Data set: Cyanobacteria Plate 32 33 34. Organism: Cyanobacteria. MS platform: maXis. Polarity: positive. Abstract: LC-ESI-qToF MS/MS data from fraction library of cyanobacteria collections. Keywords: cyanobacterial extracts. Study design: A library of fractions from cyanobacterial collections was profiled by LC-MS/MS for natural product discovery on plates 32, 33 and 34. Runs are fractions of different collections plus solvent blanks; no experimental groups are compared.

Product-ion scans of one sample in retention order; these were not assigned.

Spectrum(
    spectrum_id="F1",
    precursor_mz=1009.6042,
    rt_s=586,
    peaks=[(1009.6033, 999), (533.4520, 90), (215.1289, 63), (1007.5892, 48)]
)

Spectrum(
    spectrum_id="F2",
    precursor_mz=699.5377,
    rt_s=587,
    peaks=[(699.5378, 999), (216.1409, 305), (533.4466, 56), (337.1034, 44)]
)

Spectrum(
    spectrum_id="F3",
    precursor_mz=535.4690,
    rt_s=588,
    peaks=[(535.4683, 999), (533.4547, 219), (533.5388, 39), (532.4440, 27)]
)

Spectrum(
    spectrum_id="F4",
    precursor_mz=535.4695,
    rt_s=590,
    peaks=[(535.4684, 999), (533.4537, 165), (533.3094, 20)]
)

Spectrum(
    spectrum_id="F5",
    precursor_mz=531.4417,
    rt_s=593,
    peaks=[(531.4391, 999), (441.4415, 824), (442.4485, 390), (478.4635, 279), (477.4733, 266), (459.4558, 249), (460.4547, 241), (495.4746, 196), (172.1006, 175), (121.1073, 170)]
)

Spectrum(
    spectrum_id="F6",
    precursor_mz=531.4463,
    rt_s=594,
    peaks=[(477.4650, 999), (459.4567, 942), (441.4390, 572), (443.4599, 471), (359.3639, 387), (442.4451, 343), (109.1012, 334), (123.1160, 295), (460.4541, 291)]
)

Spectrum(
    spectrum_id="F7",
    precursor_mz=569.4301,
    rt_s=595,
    peaks=[(569.4288, 999), (533.4477, 46), (109.1015, 41), (431.2216, 38), (567.4149, 37), (270.1397, 29), (495.4138, 29), (432.2148, 29), (534.4672, 27)]
)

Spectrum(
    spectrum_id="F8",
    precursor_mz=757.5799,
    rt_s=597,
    peaks=[(757.5799, 999), (365.1366, 35), (366.1391, 9), (413.2723, 9), (754.3817, 8), (512.4214, 8), (725.5694, 8), (137.0965, 6), (147.0827, 6), (455.3625, 5)]
)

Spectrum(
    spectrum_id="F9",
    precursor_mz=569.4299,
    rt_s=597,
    peaks=[(569.4291, 999), (567.4095, 125), (367.2372, 69), (533.4578, 53), (477.4045, 48)]
)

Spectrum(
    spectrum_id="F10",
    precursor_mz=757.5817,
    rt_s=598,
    peaks=[(757.5814, 999), (365.1363, 15)]
)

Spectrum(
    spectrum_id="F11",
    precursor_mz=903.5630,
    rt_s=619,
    peaks=[(903.5614, 999), (885.5494, 487), (886.5531, 231), (825.5275, 183), (826.5305, 126), (887.5577, 121), (591.2588, 87), (853.5214, 73), (854.5321, 72), (531.2401, 54)]
)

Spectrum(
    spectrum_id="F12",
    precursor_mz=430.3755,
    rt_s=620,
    peaks=[(430.3759, 999), (411.3701, 224), (159.1174, 190), (109.0996, 189), (428.3657, 178), (133.1010, 168), (135.1188, 163), (175.1108, 149), (393.3564, 143), (177.1238, 139)]
)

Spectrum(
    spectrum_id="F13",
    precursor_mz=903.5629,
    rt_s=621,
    peaks=[(903.5630, 999), (885.5514, 451), (886.5533, 280), (825.5280, 181), (826.5381, 169), (591.2587, 122), (887.5580, 98), (827.5319, 75), (853.5183, 70), (531.2387, 65)]
)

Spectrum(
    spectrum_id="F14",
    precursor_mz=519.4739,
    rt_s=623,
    peaks=[(441.2984, 999), (519.4681, 845), (270.3106, 262), (315.1630, 245)]
)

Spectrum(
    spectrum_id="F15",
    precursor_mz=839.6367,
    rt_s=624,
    peaks=[(421.3302, 999), (441.2986, 575), (422.3341, 399), (442.3002, 218), (697.4864, 142), (423.3325, 110), (675.6006, 80), (698.4954, 64), (424.3308, 56), (419.3147, 42)]
)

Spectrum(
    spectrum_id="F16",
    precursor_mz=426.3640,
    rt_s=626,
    peaks=[(426.3630, 999), (424.4838, 719), (423.3352, 266), (307.2652, 186)]
)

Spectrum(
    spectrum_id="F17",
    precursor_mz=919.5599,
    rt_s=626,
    peaks=[(919.5587, 999), (591.2609, 752), (592.2638, 397), (677.2984, 231), (531.2403, 214), (678.2977, 137), (559.2350, 115), (659.2882, 113), (503.2433, 104), (504.2490, 92)]
)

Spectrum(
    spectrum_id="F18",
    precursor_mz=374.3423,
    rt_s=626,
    peaks=[(374.3419, 999), (108.0809, 395)]
)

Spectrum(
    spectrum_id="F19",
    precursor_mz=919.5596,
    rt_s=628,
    peaks=[(919.5582, 999), (591.2603, 793), (592.2642, 327), (677.2980, 283), (531.2387, 164), (559.2341, 153), (503.2412, 144), (678.3010, 140), (659.2845, 119), (532.2411, 92)]
)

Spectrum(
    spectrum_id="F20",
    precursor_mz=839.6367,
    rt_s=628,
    peaks=[(421.3280, 999), (441.2973, 400), (422.3318, 231), (442.3010, 141), (443.3072, 52), (423.3376, 44)]
)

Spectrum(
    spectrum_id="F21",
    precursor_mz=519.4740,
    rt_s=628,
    peaks=[(477.3095, 999), (519.4729, 810), (478.3108, 725), (441.2970, 699), (442.3019, 466), (337.1507, 293), (479.3135, 248), (121.0687, 194), (197.0001, 188), (270.3123, 185)]
)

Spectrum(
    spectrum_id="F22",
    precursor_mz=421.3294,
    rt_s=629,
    peaks=[(421.3293, 999), (149.0233, 170), (275.1613, 32), (419.3239, 31), (127.1470, 29), (403.3910, 25), (316.9294, 19), (121.0277, 16), (404.3777, 16), (167.0305, 13)]
)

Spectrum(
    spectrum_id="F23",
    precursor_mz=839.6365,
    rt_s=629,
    peaks=[(421.3282, 999), (441.2979, 384), (422.3323, 286), (442.2991, 162), (423.3354, 80), (443.2985, 52)]
)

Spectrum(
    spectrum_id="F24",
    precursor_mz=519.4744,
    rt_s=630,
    peaks=[(477.3087, 999), (441.2970, 348), (478.3122, 304), (519.4708, 225), (479.3161, 154), (517.4567, 112), (442.3005, 107), (196.9916, 74), (337.1518, 71), (443.3120, 68)]
)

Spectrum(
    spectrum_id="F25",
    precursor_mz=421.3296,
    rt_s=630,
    peaks=[(421.3295, 999), (149.0225, 171), (150.0268, 39), (403.3729, 24), (275.1620, 16), (127.1476, 15), (419.3107, 13), (151.0991, 12), (151.0304, 11), (293.1780, 10)]
)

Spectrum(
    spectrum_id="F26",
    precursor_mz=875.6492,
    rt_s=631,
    peaks=[(421.3290, 999), (422.3323, 430), (477.3098, 302), (337.1568, 139), (478.3152, 93), (423.3342, 45)]
)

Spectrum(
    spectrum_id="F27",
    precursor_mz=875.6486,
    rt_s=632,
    peaks=[(421.3289, 999), (422.3303, 292), (477.3104, 289), (337.1530, 85), (875.6548, 46), (478.3127, 43)]
)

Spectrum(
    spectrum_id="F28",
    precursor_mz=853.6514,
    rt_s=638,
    peaks=[(421.3283, 999), (455.3092, 359), (422.3301, 205), (456.3162, 190), (622.4819, 72), (457.3287, 66), (851.5397, 46)]
)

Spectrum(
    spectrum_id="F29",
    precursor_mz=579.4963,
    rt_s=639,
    peaks=[(579.4965, 999), (124.0869, 238), (105.0686, 62), (577.4877, 60), (123.0923, 53), (175.0179, 49), (421.3297, 45), (562.4819, 43), (166.0883, 33)]
)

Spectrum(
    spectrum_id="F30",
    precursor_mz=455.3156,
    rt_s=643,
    peaks=[(455.3130, 999), (175.0156, 959), (176.0215, 65), (193.0244, 46), (413.3742, 43)]
)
